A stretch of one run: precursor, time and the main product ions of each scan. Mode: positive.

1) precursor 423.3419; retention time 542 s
78.0795 <73>
131.0867 <70>
184.8881 <57>
197.0646 <65>
216.9165 <62>
226.9463 <70>
233.1963 <90>
269.0383 <58>
283.1305 <60>
288.9180 <84>
290.2488 <60>
297.3251 <76>
315.2350 <55>
353.2615 <62>
355.1601 <63>
357.1389 <55>
359.2046 <41>
365.2422 <58>
373.2288 <77>
382.1570 <71>
383.7656 <60>
385.1813 <74>
398.7949 <104>
421.2415 <81>
421.3197 <44>
423.3462 <999>

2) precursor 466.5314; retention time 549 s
130.9658 <45>
155.1786 <37>
207.0988 <41>
208.9900 <39>
242.2819 <36>
243.2912 <37>
262.9229 <40>
264.1876 <58>
330.9154 <38>
357.1949 <50>
362.9790 <39>
399.0925 <42>
423.2690 <47>
430.3307 <35>
435.2107 <36>
437.1762 <48>
447.3732 <49>
458.8719 <37>
459.5498 <39>
463.2872 <54>
463.7821 <50>
464.5065 <55>
466.5331 <999>

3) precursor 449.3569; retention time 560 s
141.0391 <32>
147.1676 <34>
174.9055 <29>
199.1367 <33>
200.9490 <41>
215.1295 <34>
226.9550 <29>
231.1255 <30>
241.1349 <51>
243.9454 <38>
248.1900 <34>
294.2486 <34>
309.2299 <29>
316.9575 <36>
320.2603 <34>
332.2614 <30>
347.2809 <30>
348.2939 <38>
379.1482 <52>
381.7834 <35>
382.8338 <29>
405.3494 <30>
430.3638 <47>
449.3609 <999>

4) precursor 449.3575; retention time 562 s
151.1013 <52>
166.0809 <50>
174.9370 <50>
185.2262 <68>
226.9520 <62>
243.9391 <75>
246.9502 <57>
248.2244 <51>
263.1583 <54>
276.2325 <116>
277.2453 <62>
277.7591 <58>
292.2213 <57>
311.0010 <63>
314.8519 <47>
332.9962 <62>
337.3455 <66>
345.2334 <50>
363.9463 <55>
385.2445 <50>
404.3845 <50>
407.6720 <61>
410.1585 <65>
446.2755 <70>
447.2428 <54>
447.4658 <50>
449.3587 <999>

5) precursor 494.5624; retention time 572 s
113.1291 <29>
116.9834 <25>
139.1526 <32>
158.9600 <23>
188.1020 <24>
190.1405 <25>
191.9528 <29>
226.9522 <98>
242.2842 <41>
272.8070 <25>
275.1618 <27>
288.9227 <29>
294.6817 <22>
301.7597 <30>
358.9150 <25>
371.1666 <24>
380.7533 <22>
418.8469 <25>
426.2167 <26>
445.1115 <24>
447.5452 <24>
453.2499 <27>
459.2977 <27>
471.8037 <30>
487.9157 <24>
491.1733 <21>
492.5511 <46>
494.5653 <999>

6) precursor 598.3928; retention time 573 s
155.0867 <82>
224.8165 <74>
226.9578 <210>
232.1516 <82>
240.2454 <84>
263.1242 <72>
311.1953 <72>
311.2549 <78>
358.0974 <80>
430.9127 <92>
504.7188 <92>
513.3692 <78>
525.3122 <68>
562.0359 <134>
562.8498 <74>
584.3761 <72>
594.4960 <76>
594.7969 <90>
595.3889 <86>
596.3783 <76>
596.4362 <111>
598.3959 <999>

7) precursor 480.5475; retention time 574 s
158.9662 <51>
184.8877 <43>
197.1926 <49>
206.9124 <42>
235.1260 <37>
240.2640 <40>
256.2934 <42>
269.1453 <40>
270.3152 <53>
301.7838 <46>
341.1270 <54>
342.0389 <57>
343.1327 <38>
345.2330 <42>
357.1380 <50>
371.1513 <38>
379.2251 <48>
382.8137 <43>
445.7791 <44>
450.3994 <57>
457.1851 <45>
480.5489 <999>

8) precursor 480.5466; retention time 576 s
79.9150 <58>
102.0684 <51>
118.8784 <59>
123.1198 <44>
167.0875 <49>
169.0401 <50>
183.2063 <60>
205.1192 <42>
218.1634 <58>
228.2757 <52>
254.2891 <56>
262.9246 <54>
289.8249 <43>
309.2403 <42>
309.8914 <42>
343.1441 <48>
345.9362 <46>
347.2103 <44>
401.9196 <60>
413.3277 <63>
436.5025 <65>
439.3254 <40>
441.3420 <40>
478.5433 <42>
480.5506 <999>

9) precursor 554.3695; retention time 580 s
117.0868 <114>
185.9527 <103>
216.9240 <106>
276.1564 <160>
282.3105 <106>
298.2346 <111>
309.1668 <120>
357.1496 <86>
361.2600 <100>
362.9314 <120>
399.3032 <108>
406.8208 <106>
416.8951 <143>
418.8555 <117>
420.8832 <103>
442.8983 <148>
491.0328 <100>
508.8156 <97>
532.1436 <106>
543.3799 <108>
543.8804 <117>
551.1047 <106>
551.3523 <171>
551.4224 <128>
551.6387 <114>
552.3934 <111>
552.5798 <140>
554.3721 <999>

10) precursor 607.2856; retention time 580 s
128.9494 <70>
187.0912 <77>
242.9394 <68>
269.8740 <68>
269.9852 <80>
302.2164 <75>
373.1476 <68>
452.8439 <73>
459.2141 <170>
460.2328 <128>
461.2354 <120>
480.0767 <75>
481.3898 <75>
491.2092 <70>
492.2044 <72>
503.2144 <78>
505.2721 <78>
507.2080 <73>
519.2377 <115>
547.2660 <330>
547.3511 <75>
548.2850 <140>
577.3806 <70>
578.2415 <73>
603.1929 <70>
604.5521 <75>
605.4308 <118>
607.2872 <999>

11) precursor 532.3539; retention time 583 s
115.1104 <60>
117.0913 <72>
133.0899 <93>
174.0358 <80>
177.1072 <65>
188.1026 <88>
226.9521 <82>
251.1897 <72>
253.2847 <65>
276.1503 <93>
356.9022 <72>
363.1767 <60>
379.9356 <72>
394.8712 <75>
395.2192 <87>
395.7296 <80>
418.0869 <72>
433.3331 <70>
465.1508 <70>
465.2244 <65>
487.1175 <62>
492.9004 <83>
494.7353 <92>
521.9902 <72>
529.3183 <75>
529.3691 <55>
530.3730 <83>
532.3586 <999>

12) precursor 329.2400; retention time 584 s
168.1466 <57>
250.2636 <53>
260.0135 <57>
263.1220 <69>
267.2628 <57>
268.2715 <75>
285.2766 <111>
286.1418 <48>
286.2798 <134>
288.0263 <75>
295.8999 <53>
307.6650 <61>
327.1915 <55>
327.3390 <51>
329.2433 <999>

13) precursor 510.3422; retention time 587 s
177.0408 <65>
226.9521 <68>
255.0545 <71>
271.3274 <71>
276.1599 <82>
288.2150 <68>
300.7518 <61>
302.1578 <59>
362.9299 <67>
363.7816 <73>
376.8660 <73>
397.2426 <76>
439.1557 <86>
472.0026 <61>
485.8180 <67>
493.5804 <71>
499.3415 <67>
499.8594 <80>
503.2415 <67>
506.9843 <77>
507.3117 <68>
507.3517 <68>
507.4605 <70>
507.7927 <67>
508.3584 <67>
508.5789 <999>
508.6597 <65>
510.3442 <656>

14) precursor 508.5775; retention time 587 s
161.0958 <71>
207.1046 <91>
212.9522 <87>
226.9649 <77>
227.9573 <73>
254.1370 <99>
257.3060 <95>
281.1352 <97>
285.3342 <87>
288.2116 <77>
302.8291 <81>
320.1927 <71>
353.8562 <103>
366.1818 <77>
393.3343 <79>
419.2712 <87>
437.1639 <91>
446.2463 <81>
449.7881 <77>
453.3481 <93>
469.3694 <103>
472.1063 <77>
487.8286 <83>
489.4912 <81>
505.3280 <81>
506.5174 <75>
506.5639 <81>
508.5815 <999>

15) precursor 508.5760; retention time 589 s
135.0042 <57>
142.0857 <66>
161.1162 <76>
188.0972 <83>
205.1225 <58>
235.1267 <55>
257.2776 <66>
270.3170 <80>
282.0938 <66>
284.3372 <70>
306.8958 <55>
371.1679 <73>
372.1711 <55>
388.8766 <58>
402.1797 <57>
439.1611 <41>
441.2988 <60>
456.8420 <60>
465.1788 <58>
465.3354 <54>
472.7729 <55>
481.2597 <53>
483.3834 <72>
492.5560 <38>
505.8074 <69>
506.3356 <129>
506.5857 <50>
508.5809 <999>

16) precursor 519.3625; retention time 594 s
168.8256 <299>
183.9423 <293>
199.0931 <163>
216.9251 <326>
221.1333 <185>
226.9731 <233>
250.8836 <212>
254.2861 <239>
270.3149 <304>
278.2071 <201>
375.3110 <206>
405.8304 <190>
422.3200 <195>
476.4567 <223>
488.8355 <206>
517.3691 <163>
519.3621 <999>

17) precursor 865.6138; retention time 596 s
201.1241 <88>
214.1357 <123>
226.9469 <100>
242.9254 <86>
252.8827 <92>
320.8647 <96>
337.7115 <117>
410.2678 <117>
424.7813 <86>
459.3670 <88>
465.2267 <88>
494.5714 <90>
498.9083 <86>
503.3311 <106>
547.4822 <82>
561.3680 <84>
563.3780 <90>
591.8374 <108>
597.0863 <100>
655.4465 <82>
728.7919 <92>
730.8344 <115>
751.0352 <100>
811.6000 <86>
820.1816 <92>
824.8779 <84>
838.8398 <143>
865.6209 <999>

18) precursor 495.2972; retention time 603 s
139.1479 <7>
158.9650 <9>
204.1429 <7>
226.0356 <7>
226.9512 <47>
242.2761 <7>
263.9061 <10>
276.1695 <9>
292.7349 <7>
301.8048 <10>
343.0518 <8>
354.2339 <11>
356.1988 <8>
359.8091 <8>
362.8537 <8>
362.9229 <16>
384.2830 <8>
406.3070 <7>
414.2679 <8>
415.3201 <7>
477.1513 <8>
478.4430 <7>
479.5490 <8>
490.5403 <9>
492.5133 <7>
492.5482 <18>
493.3986 <7>
495.3000 <999>

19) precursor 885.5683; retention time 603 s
115.0781 <45>
158.9637 <53>
226.9530 <156>
243.8799 <44>
283.0363 <45>
291.1167 <49>
292.1734 <46>
317.8185 <44>
400.8909 <42>
409.9688 <45>
410.4749 <59>
412.3007 <47>
413.2635 <387>
414.2729 <42>
456.8026 <42>
465.2098 <46>
491.3059 <55>
494.5645 <332>
495.3000 <999>
495.3521 <70>
495.5663 <98>
496.3003 <236>
496.5724 <67>
676.9727 <46>
680.8972 <44>
871.3428 <46>
881.6216 <45>
885.5742 <69>

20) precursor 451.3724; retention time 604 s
213.1640 <58>
216.9279 <49>
268.9596 <49>
275.1455 <50>
314.1651 <62>
315.1109 <51>
359.2471 <47>
384.7943 <52>
403.3248 <46>
412.4382 <59>
413.2629 <358>
414.2673 <76>
432.3430 <52>
449.1972 <49>
449.3542 <58>
451.3763 <999>

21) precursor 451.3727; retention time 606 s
93.0446 <37>
131.9880 <33>
223.1168 <34>
252.8762 <33>
262.7119 <35>
268.9142 <43>
305.8420 <46>
330.8506 <36>
338.3332 <33>
361.2603 <35>
368.2102 <34>
381.3055 <38>
393.2239 <44>
403.2812 <34>
413.2661 <198>
414.2731 <44>
435.3231 <39>
449.3226 <49>
451.3764 <999>

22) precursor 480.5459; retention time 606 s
125.1327 <40>
148.9447 <51>
162.9523 <73>
181.1975 <59>
211.0431 <39>
213.0539 <49>
242.2733 <69>
242.3074 <50>
254.2893 <38>
270.3157 <70>
274.0084 <43>
311.1819 <58>
313.1823 <45>
343.1223 <45>
346.1363 <53>
365.2268 <40>
371.1635 <44>
394.2563 <40>
394.4361 <51>
413.2642 <60>
424.2154 <47>
441.3347 <37>
442.3587 <48>
465.5495 <49>
478.3697 <43>
480.5507 <999>

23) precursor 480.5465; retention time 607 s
158.9765 <48>
180.0984 <54>
180.9217 <44>
256.3024 <39>
270.0083 <43>
335.1421 <42>
344.1550 <47>
380.2960 <58>
413.2659 <33>
417.1514 <40>
442.2178 <30>
444.3109 <51>
465.3177 <40>
476.4959 <50>
480.5503 <999>

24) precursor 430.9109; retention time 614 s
63.0373 <57>
110.1024 <72>
158.9632 <332>
161.0150 <57>
197.1203 <64>
203.1465 <56>
226.9519 <999>
227.9513 <62>
230.0801 <73>
252.8793 <54>
267.2722 <63>
269.8219 <66>
275.2547 <79>
291.9120 <73>
294.9392 <69>
311.3118 <88>
320.1643 <76>
349.1672 <63>
362.9300 <59>
364.9341 <59>
386.9716 <66>
398.3577 <67>
428.2326 <69>
428.2738 <59>
428.3048 <78>
428.3726 <62>
429.1817 <79>
429.3191 <94>

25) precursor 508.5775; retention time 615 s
125.0570 <48>
179.0797 <55>
184.8879 <48>
205.1734 <43>
216.9221 <59>
226.9533 <111>
256.2961 <56>
277.2155 <62>
284.3233 <44>
285.0384 <71>
295.2015 <44>
307.7935 <59>
337.2688 <45>
371.1612 <70>
372.1672 <93>
373.0516 <50>
375.1875 <76>
404.9288 <56>
405.7821 <55>
439.1568 <52>
443.7362 <45>
453.7844 <45>
467.3454 <46>
471.3369 <63>
484.0958 <44>
499.3611 <57>
505.3225 <52>
508.5799 <999>

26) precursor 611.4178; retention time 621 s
173.1520 <43>
200.9515 <36>
214.1473 <36>
226.9519 <65>
242.9242 <40>
247.1819 <37>
280.3119 <34>
282.3141 <47>
301.2214 <47>
301.7327 <44>
302.9990 <34>
307.9160 <48>
314.2678 <37>
388.8410 <36>
449.3158 <38>
472.8953 <34>
473.9023 <51>
474.9108 <36>
506.5573 <38>
543.1100 <34>
576.8745 <37>
577.2712 <47>
591.6823 <36>
598.3703 <41>
603.5894 <34>
609.6709 <36>
609.7642 <45>
611.4220 <999>

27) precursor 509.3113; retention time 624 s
66.0308 <64>
172.8642 <58>
173.1128 <52>
226.9529 <69>
235.1629 <74>
242.9271 <46>
259.2852 <54>
265.1646 <56>
289.2122 <51>
304.8127 <57>
306.8866 <53>
308.2614 <47>
310.7116 <49>
346.7953 <61>
347.0213 <46>
361.3546 <57>
371.1602 <61>
372.1836 <67>
374.8831 <51>
417.7649 <49>
465.3517 <57>
467.3517 <49>
479.8195 <54>
505.9228 <53>
506.5445 <63>
507.3962 <51>
507.7997 <75>
509.3137 <999>

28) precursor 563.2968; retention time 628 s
158.9653 <298>
226.9520 <404>
236.1406 <77>
248.1402 <97>
282.2809 <79>
294.9349 <131>
352.9027 <91>
356.2071 <77>
362.9279 <151>
402.1037 <93>
429.0322 <99>
430.9162 <238>
433.2097 <77>
435.2531 <126>
447.2209 <213>
448.2212 <83>
461.2355 <93>
495.2930 <79>
496.1125 <91>
498.8862 <95>
507.2948 <81>
508.2758 <99>
533.2649 <83>
535.2643 <178>
535.2938 <126>
548.2851 <128>
561.2805 <108>
563.3041 <999>

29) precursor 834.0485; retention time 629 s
216.9195 <35>
226.9489 <178>
287.1859 <42>
288.9221 <32>
294.9394 <63>
306.8975 <40>
362.9310 <122>
363.2222 <32>
363.9278 <32>
424.8988 <38>
428.1013 <33>
430.9122 <91>
468.1680 <33>
494.0937 <32>
494.5644 <999>
495.1026 <39>
495.5665 <448>
495.6827 <35>
496.5724 <92>
515.3337 <32>
585.4077 <46>
631.4041 <36>
695.8231 <39>
702.8652 <75>
716.4691 <38>
743.5513 <47>
809.6571 <37>
816.6584 <35>

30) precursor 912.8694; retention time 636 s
158.9652 <66>
226.9515 <210>
227.9601 <51>
235.9047 <55>
241.1408 <57>
277.1921 <53>
288.9210 <57>
316.1889 <58>
362.9236 <62>
364.1814 <50>
410.9241 <54>
491.3632 <58>
494.5627 <999>
495.5671 <396>
496.5780 <51>
521.4572 <59>
522.5880 <57>
522.9986 <55>
526.8323 <63>
561.1217 <57>
580.7077 <66>
590.4091 <71>
646.8243 <57>
781.5230 <51>
794.5200 <64>
805.4938 <59>
843.0732 <54>
910.6559 <113>

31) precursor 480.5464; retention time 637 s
172.0018 <38>
202.9023 <29>
226.9517 <29>
236.1247 <42>
239.1489 <39>
242.2976 <30>
254.2793 <41>
257.3037 <27>
339.1674 <36>
364.6902 <36>
392.2885 <29>
411.8360 <29>
414.9874 <35>
437.3337 <30>
441.2940 <77>
441.3229 <60>
444.1507 <45>
445.3171 <39>
464.5145 <29>
468.9204 <48>
477.3359 <34>
478.8040 <44>
480.5484 <999>

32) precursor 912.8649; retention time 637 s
143.1045 <58>
158.9630 <186>
216.9306 <55>
226.9529 <241>
242.9236 <70>
297.9629 <56>
304.9305 <56>
306.8956 <74>
362.9285 <112>
363.1605 <63>
367.0955 <62>
419.2664 <66>
430.9126 <94>
456.8363 <112>
472.8839 <62>
487.2566 <67>
494.5652 <999>
495.5670 <303>
537.7710 <55>
608.5646 <59>
628.4560 <56>
674.7584 <56>
711.0982 <95>
712.7971 <59>
804.7425 <56>
882.6257 <68>
900.0660 <78>
909.6428 <84>

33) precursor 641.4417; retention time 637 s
158.9627 <333>
226.9490 <544>
227.9479 <533>
235.9963 <422>
277.2218 <444>
279.1964 <444>
283.2619 <688>
284.2659 <489>
311.2944 <577>
338.9293 <455>
355.3767 <544>
371.1538 <700>
379.0895 <444>
439.8088 <455>
466.2529 <622>
474.9543 <644>
507.1295 <300>
521.5887 <433>
566.8862 <400>
573.1375 <400>
606.3971 <733>
611.4163 <733>
612.3992 <566>
612.4583 <433>
638.4684 <289>
639.1151 <422>
639.4033 <688>
641.4412 <999>

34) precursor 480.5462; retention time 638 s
133.0896 <30>
178.9944 <30>
184.8905 <33>
207.1387 <32>
226.9540 <37>
227.1197 <30>
242.2845 <30>
243.9389 <37>
256.2949 <30>
257.3056 <34>
283.1702 <37>
301.1622 <32>
320.8658 <70>
372.1680 <32>
376.3674 <32>
414.2665 <35>
425.9048 <45>
432.7442 <36>
440.6815 <35>
441.2925 <123>
442.2989 <26>
446.0861 <31>
454.2716 <29>
458.0664 <36>
477.3167 <35>
478.2689 <32>
478.4979 <41>
480.5487 <999>

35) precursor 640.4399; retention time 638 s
158.9669 <104>
173.1572 <83>
226.9458 <81>
241.0667 <90>
242.9331 <142>
255.2385 <102>
283.2657 <171>
284.2896 <90>
294.9347 <96>
298.7844 <85>
362.9522 <83>
438.1624 <90>
504.8534 <87>
505.9314 <94>
507.1373 <156>
527.3165 <102>
541.3531 <81>
592.0298 <94>
617.8573 <85>
620.9026 <85>
629.9736 <133>
634.8671 <98>
637.4541 <96>
637.7631 <81>
637.9755 <108>
638.4572 <83>
638.6656 <137>
640.4418 <999>

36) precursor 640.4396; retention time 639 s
102.9185 <38>
108.0763 <43>
158.9740 <42>
200.9530 <42>
226.9512 <106>
250.1562 <44>
272.1934 <46>
278.1872 <40>
321.2582 <50>
357.1538 <37>
362.9165 <40>
410.3845 <45>
415.7709 <44>
430.9080 <81>
441.3093 <44>
472.8992 <40>
487.3762 <39>
488.8664 <42>
504.8094 <44>
505.7576 <38>
507.1457 <56>
511.8298 <44>
535.4215 <41>
542.6555 <41>
620.2889 <40>
629.4470 <80>
638.4677 <56>
640.4431 <999>

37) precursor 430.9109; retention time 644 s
123.1157 <35>
149.0192 <50>
158.9649 <235>
199.9943 <42>
215.9448 <38>
226.8565 <51>
226.9524 <999>
227.9518 <42>
228.9573 <36>
252.1651 <39>
252.8746 <63>
294.8842 <38>
294.9351 <122>
296.8706 <40>
304.9836 <50>
314.8927 <38>
319.1971 <46>
320.8632 <73>
362.9277 <50>
363.9204 <41>
371.1525 <37>
387.1874 <44>
426.7810 <38>
428.2267 <49>
428.3815 <37>
429.2756 <35>
429.3170 <65>
429.3659 <62>

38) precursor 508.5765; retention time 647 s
158.9636 <33>
184.8911 <33>
200.9466 <37>
225.2144 <35>
242.9246 <49>
251.1615 <49>
283.3150 <33>
285.3347 <36>
288.9219 <40>
289.9107 <35>
306.8862 <37>
310.9404 <34>
318.8064 <40>
351.8573 <47>
371.1665 <75>
373.1678 <39>
374.8802 <46>
376.8976 <35>
397.2315 <35>
439.1506 <46>
440.1694 <36>
441.2998 <37>
469.3480 <36>
471.7960 <35>
475.1419 <37>
505.3201 <47>
506.5911 <35>
508.5818 <999>

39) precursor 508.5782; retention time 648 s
188.0946 <28>
197.0872 <39>
226.9543 <55>
242.9246 <32>
256.3021 <39>
263.1609 <30>
280.8089 <33>
306.8941 <52>
316.8767 <29>
324.9999 <31>
347.7973 <30>
356.3239 <39>
371.1595 <74>
374.9071 <30>
392.0615 <39>
393.3311 <30>
426.8635 <32>
428.4599 <34>
439.1433 <59>
439.1848 <41>
440.1944 <29>
441.3008 <51>
443.3057 <39>
447.3870 <30>
476.4273 <38>
505.3291 <65>
506.5674 <62>
508.5812 <999>

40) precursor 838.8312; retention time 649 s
158.9651 <119>
160.9697 <66>
226.9513 <999>
227.9575 <60>
241.1475 <69>
294.9410 <102>
304.1882 <67>
343.1225 <62>
352.9102 <62>
362.9238 <155>
371.2366 <60>
430.9140 <187>
438.5029 <71>
446.9240 <70>
453.2638 <74>
498.9034 <151>
521.3584 <86>
541.8589 <60>
552.0027 <60>
566.8852 <147>
634.8760 <218>
651.4134 <60>
702.8637 <332>
770.8541 <130>
772.0145 <74>
823.2274 <71>
835.3054 <67>
836.7264 <70>

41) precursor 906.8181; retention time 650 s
226.9513 <999>
227.9555 <171>
257.1785 <79>
295.9989 <84>
336.9331 <71>
362.9281 <263>
364.8849 <82>
423.2777 <107>
430.9145 <168>
465.3180 <70>
490.3239 <68>
494.5674 <112>
498.8971 <115>
509.3664 <71>
539.2823 <70>
561.3727 <71>
566.8786 <220>
634.8698 <102>
672.5344 <71>
691.9760 <73>
702.8649 <144>
702.9301 <79>
770.8522 <121>
818.2569 <76>
876.7740 <84>
884.5562 <107>
903.5684 <112>
904.5793 <91>

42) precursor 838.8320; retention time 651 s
123.9425 <83>
139.0754 <88>
158.9656 <138>
179.0452 <94>
214.1326 <79>
226.9507 <999>
228.9561 <76>
265.9648 <108>
294.9356 <102>
362.9240 <244>
363.2522 <72>
363.7567 <78>
363.9301 <136>
427.8498 <76>
430.9153 <263>
500.7628 <76>
566.8855 <282>
567.8952 <101>
568.9165 <79>
574.1678 <78>
634.8721 <117>
635.8680 <120>
702.8577 <290>
729.4844 <92>
770.8558 <141>
773.2305 <85>
818.9449 <81>
833.9136 <86>

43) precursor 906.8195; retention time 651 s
158.9609 <147>
225.0438 <67>
226.9524 <999>
242.9241 <65>
311.2977 <68>
362.9263 <217>
363.9266 <88>
418.1597 <67>
430.7396 <79>
449.2861 <64>
494.5631 <144>
498.8972 <112>
534.8000 <70>
537.2784 <67>
540.3404 <65>
575.3795 <130>
608.2320 <67>
626.2726 <93>
634.8715 <213>
638.4272 <88>
702.8618 <124>
759.0002 <71>
770.8528 <169>
804.8399 <70>
818.1992 <67>
903.5621 <68>
903.6245 <95>
904.6159 <64>

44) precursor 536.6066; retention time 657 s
132.9911 <78>
134.8770 <62>
139.0707 <73>
254.2830 <66>
264.9242 <62>
284.2917 <135>
285.3011 <71>
285.3309 <66>
307.1134 <57>
310.3156 <64>
321.2368 <66>
336.9198 <66>
371.1589 <56>
394.4361 <62>
400.0513 <74>
400.8061 <56>
434.9039 <71>
440.5027 <62>
453.7906 <74>
471.8039 <59>
472.8114 <73>
489.7907 <64>
520.5452 <63>
520.5815 <111>
530.7542 <69>
533.3518 <69>
533.3885 <57>
536.6094 <999>

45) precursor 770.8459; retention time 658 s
158.9639 <214>
196.1798 <101>
226.9518 <999>
227.9510 <93>
236.1401 <111>
273.1852 <111>
278.1503 <91>
311.9225 <95>
329.2451 <95>
349.1481 <121>
362.9254 <291>
411.1904 <95>
430.9164 <486>
431.9150 <89>
436.8639 <89>
465.0982 <91>
473.0746 <99>
494.5571 <139>
497.3264 <89>
498.8959 <287>
502.3931 <95>
509.5584 <109>
515.3913 <115>
566.8853 <258>
612.4093 <95>
634.8675 <220>
702.8634 <244>
736.8373 <89>

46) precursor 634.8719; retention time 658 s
158.9637 <386>
197.9730 <86>
205.1162 <100>
226.9511 <999>
227.9570 <74>
241.8798 <76>
243.1781 <92>
265.3172 <78>
268.3007 <82>
291.1642 <104>
294.9372 <226>
354.2525 <98>
362.9252 <374>
382.3975 <88>
384.2478 <90>
430.9118 <639>
460.7915 <92>
482.5164 <76>
494.3580 <78>
498.9116 <134>
535.6003 <94>
536.5585 <82>
538.5929 <162>
567.8201 <98>
569.3193 <80>
586.3503 <88>
591.4152 <88>
631.4326 <82>

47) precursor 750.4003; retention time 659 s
158.9609 <96>
207.1015 <100>
223.0956 <106>
226.9499 <409>
294.9346 <90>
362.9300 <87>
379.9153 <87>
419.2950 <87>
468.2961 <92>
475.3058 <112>
494.5616 <187>
571.2292 <94>
576.3671 <92>
627.4342 <104>
669.9538 <104>
693.3467 <128>
694.3317 <181>
709.3829 <999>
709.5183 <122>
710.3808 <712>
711.3837 <586>
712.3819 <315>
713.3829 <189>
721.6694 <114>
747.5703 <102>
747.8348 <191>
748.5626 <92>
748.8613 <128>

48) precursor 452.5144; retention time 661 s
135.0518 <47>
158.9671 <59>
159.0896 <62>
178.9922 <47>
184.8898 <40>
190.9787 <48>
201.2398 <42>
214.2581 <58>
226.2575 <65>
226.9595 <64>
228.2659 <121>
230.2433 <55>
239.9287 <45>
242.2859 <42>
256.2923 <49>
371.1677 <55>
375.1842 <49>
383.1029 <60>
385.1674 <33>
385.2049 <54>
387.1716 <52>
449.2628 <46>
450.2312 <62>
452.5188 <999>

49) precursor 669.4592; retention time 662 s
114.9397 <36>
158.9673 <62>
191.0998 <35>
200.9549 <54>
226.9493 <188>
226.9913 <36>
242.9399 <35>
243.1818 <32>
268.1743 <47>
279.1906 <33>
283.2622 <52>
294.9388 <41>
297.1606 <34>
311.2905 <32>
329.0077 <35>
362.9291 <68>
371.2367 <32>
430.9075 <117>
494.5627 <33>
495.3772 <32>
498.8970 <75>
566.8818 <41>
598.2491 <33>
658.7773 <35>
666.6014 <71>
667.4873 <47>
667.6133 <42>
669.4650 <999>

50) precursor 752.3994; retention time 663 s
158.9629 <66>
179.0348 <43>
226.9521 <143>
331.2020 <44>
333.0767 <45>
362.9340 <60>
447.2687 <43>
447.9072 <88>
480.3696 <43>
490.8661 <46>
494.5617 <60>
532.3419 <45>
549.8826 <45>
631.4142 <48>
654.3203 <85>
657.9298 <51>
664.4170 <44>
693.3610 <203>
694.3572 <45>
695.3522 <92>
709.3780 <999>
710.3836 <509>
711.3805 <728>
712.3795 <417>
713.3864 <50>
713.4574 <44>
749.5129 <80>
749.5822 <54>

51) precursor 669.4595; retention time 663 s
146.1223 <17>
158.9622 <24>
207.9621 <17>
226.9502 <101>
231.2034 <18>
235.1422 <22>
251.1111 <18>
283.2594 <17>
311.2949 <18>
362.9247 <69>
405.2823 <17>
430.9162 <32>
498.9061 <32>
521.3364 <22>
534.4424 <19>
603.3412 <22>
605.4200 <20>
629.7361 <28>
634.8964 <19>
635.8824 <18>
640.4438 <17>
642.8251 <26>
643.0168 <28>
666.9685 <34>
667.1255 <20>
667.4514 <25>
667.6021 <17>
669.4655 <999>

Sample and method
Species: Cyanobacteria
Instrument: maXis
Preparation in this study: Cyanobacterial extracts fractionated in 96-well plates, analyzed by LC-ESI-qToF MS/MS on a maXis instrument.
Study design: A library of chromatographic fractions from cyanobacteria collections was profiled by LC-MS/MS for molecular networking and natural product discovery. Runs are plate-well fractions plus DMSO and solvent blanks; no treatment comparison is designed.
Method: LC-ESI-qToF MS/MS, maXis
Study: Cyanobacteria
Accession: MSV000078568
